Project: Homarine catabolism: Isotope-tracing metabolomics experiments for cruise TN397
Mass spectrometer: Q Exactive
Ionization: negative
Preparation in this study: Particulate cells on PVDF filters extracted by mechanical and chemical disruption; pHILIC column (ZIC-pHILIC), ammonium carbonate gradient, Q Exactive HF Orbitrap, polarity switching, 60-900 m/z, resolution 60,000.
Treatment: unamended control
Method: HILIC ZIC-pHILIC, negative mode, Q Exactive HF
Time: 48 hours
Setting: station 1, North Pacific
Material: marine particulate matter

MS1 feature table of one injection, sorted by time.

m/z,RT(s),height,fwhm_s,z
99.008,668,4.1e4,8,-
146.071,669,9.5e4,15,-
165.040,669,7.5e4,10,-
174.954,669,5.3e4,11,-
145.013,669,4.8e4,7,-
142.040,669,4.3e4,7,-
215.033,670,5.2e4,15,-
129.030,670,4.7e4,14,-
61.027,671,8.6e4,6,-
61.036,671,8.3e4,13,-
134.981,671,4.4e4,11,-
95.975,672,2.3e5,13,-
133.984,673,4.2e4,15,-
122.035,674,2.0e5,6,-
76.987,674,1.3e5,10,-
312.130,674,4.5e4,11,-
115.050,674,4.0e4,7,-
237.061,675,6.4e4,14,-
157.011,675,4.4e4,18,-
156.056,675,5.2e4,24,-
235.953,675,5.1e4,12,-
226.900,675,4.5e4,39,-
85.028,676,2.7e5,14,-
86.024,676,2.4e5,21,-
174.078,676,5.4e4,6,-
201.078,676,4.5e4,10,-
143.070,676,4.3e4,10,-
148.062,676,3.9e4,7,-
97.040,677,1.9e5,11,-
289.054,677,1.0e5,11,-
228.070,677,5.6e4,30,-
158.046,677,5.1e4,10,-
130.022,677,4.9e4,13,-
84.027,677,4.9e4,5,-
280.104,677,4.3e4,8,-
347.032,677,4.3e4,6,-
135.970,677,4.2e4,21,-
107.024,678,2.1e5,16,-
61.036,678,1.1e5,16,-
214.080,678,8.0e4,7,-
151.050,678,6.3e4,18,-
113.023,678,4.4e4,8,-
289.042,679,2.2e5,12,-
441.038,679,1.5e5,11,1
178.036,679,7.4e4,15,-
307.052,679,5.7e4,6,-
82.960,679,5.7e4,40,-
142.040,679,5.1e4,8,-
200.094,679,4.4e4,14,-
115.039,680,1.3e5,13,-
331.115,680,4.8e4,5,-
96.918,680,4.1e4,10,-
195.051,683,6.6e4,14,-
168.014,683,5.6e4,6,-
124.006,683,4.6e4,5,-
122.035,684,2.3e5,8,-
84.008,684,2.0e5,60,-
61.004,684,1.0e5,6,-
88.039,684,7.8e4,6,-
173.045,685,2.2e5,9,-
115.039,685,2.1e5,15,-
61.002,685,2.1e5,17,-
127.050,685,1.1e5,12,-
135.030,685,6.5e4,6,-
162.078,685,5.1e4,22,-
239.106,685,3.8e4,15,-
131.045,686,5.5e4,9,-
179.057,686,4.8e4,9,-
185.041,686,4.3e4,7,-
112.014,686,5.6e4,22,-
129.055,688,6.6e4,39,-
205.159,688,6.2e4,29,-
205.072,688,4.6e4,9,-
122.035,689,3.0e5,21,-
243.099,689,6.3e4,13,-
158.046,689,5.4e4,7,-
219.051,690,1.2e5,10,-
214.080,690,9.2e4,35,-
73.016,690,4.9e4,29,-
134.981,691,7.5e4,24,-
146.035,691,6.8e4,10,-
172.976,691,5.8e4,11,-
171.138,691,4.8e4,18,-
190.974,691,4.3e4,9,-
88.003,692,1.2e5,79,-
165.077,692,7.2e4,25,-
171.006,692,6.6e4,10,-
215.033,693,4.4e4,12,-
213.073,694,7.7e4,8,-
115.014,694,4.1e4,7,-
225.089,694,4.1e4,8,-
98.035,695,6.7e4,12,-
441.125,695,5.8e4,10,-
203.093,695,4.5e4,10,-
159.030,695,4.4e4,8,-
210.078,695,4.4e4,7,-
71.013,696,4.0e5,13,-
124.051,696,2.6e5,30,-
137.046,697,4.4e4,20,-
61.115,698,2.2e5,14,-
214.048,698,9.2e4,9,-
235.953,698,8.9e4,32,-
205.159,698,7.6e4,81,-
143.070,698,4.2e4,8,-
80.011,699,4.9e4,36,-
61.027,700,9.5e4,48,-
212.937,700,8.8e4,18,-
115.050,700,5.0e4,16,-
94.997,700,4.1e4,13,-
203.056,700,4.1e4,21,-
134.960,701,2.3e5,72,-
174.954,701,2.2e5,19,-
155.946,701,1.0e5,13,-
152.970,701,9.3e4,23,-
104.034,701,8.5e4,8,-
170.996,701,6.2e4,73,-
136.957,701,5.0e4,19,-
174.889,701,4.7e4,6,-
232.925,701,4.0e5,12,-
173.957,701,3.0e5,21,1
209.934,701,1.2e5,23,-
78.966,701,6.7e4,28,-
194.939,701,5.3e4,13,-
113.023,701,4.9e4,25,-
191.057,701,4.7e4,8,-
215.009,701,4.1e4,8,-
174.067,701,4.1e4,7,-
286.912,703,3.0e5,12,-
346.056,703,1.0e5,22,-
156.943,703,7.5e4,12,-
292.892,703,1.1e5,12,-
233.924,703,5.7e4,10,-
310.902,704,1.9e5,13,-
147.029,704,8.9e4,23,-
287.912,704,6.4e4,11,-
124.050,705,2.0e5,6,-
194.905,705,1.9e5,30,-
288.909,705,1.3e5,12,-
214.081,705,9.4e4,13,-
211.912,705,5.1e4,8,-
364.889,705,4.9e4,15,-
188.056,706,8.6e4,22,-
115.006,706,4.6e4,8,-
130.956,707,1.1e5,17,-
61.036,707,6.8e4,33,-
132.019,707,4.6e4,15,-
122.035,708,3.9e5,19,-
131.035,708,3.7e5,12,-
107.043,708,3.4e5,42,-
66.008,708,3.1e5,14,-
146.054,708,5.7e4,14,-
239.106,708,4.3e4,36,-
116.927,709,2.6e5,96,-
134.894,709,7.4e4,20,-
157.011,709,5.5e4,16,-
151.062,709,5.0e4,37,-
115.014,709,4.7e4,7,-
211.931,709,4.6e4,17,-
77.968,710,7.4e4,53,-
107.037,710,6.4e4,35,-
80.024,710,4.4e4,15,-
158.035,710,4.2e4,13,-
82.960,711,5.2e4,19,-
142.040,711,5.1e4,19,-
203.093,711,4.8e4,14,-
117.045,711,4.2e4,6,-
155.035,711,4.1e4,6,-
132.993,711,3.9e4,7,-
117.091,712,5.9e4,52,-
61.043,712,5.4e4,27,-
131.035,713,4.2e5,13,-
178.062,713,5.2e4,30,-
94.040,713,5.0e4,27,-
93.045,713,4.6e4,9,-
115.050,713,3.8e4,6,-
237.124,714,9.9e4,35,-
124.051,714,3.0e5,47,-
210.078,714,6.4e4,24,-
100.003,714,5.9e4,62,-
133.984,714,4.2e4,15,-
128.034,715,3.6e5,15,-
110.035,715,3.3e5,63,-
65.997,715,2.5e5,9,-
125.035,715,1.6e5,38,-
181.014,715,1.3e5,16,-
156.056,715,6.7e4,34,-
204.089,715,5.9e4,10,-
215.010,715,4.3e4,11,-
102.055,716,4.4e5,17,-
126.030,716,4.2e4,18,-
315.069,716,3.8e4,7,-
165.077,717,7.9e4,44,-
320.011,717,6.4e4,12,-
115.029,717,4.4e4,18,-
134.035,718,4.0e5,45,-
194.996,718,2.1e5,14,-
255.233,718,1.6e5,124,-
168.027,718,1.1e5,15,-
202.003,718,5.2e4,8,-
158.071,718,5.0e4,19,-
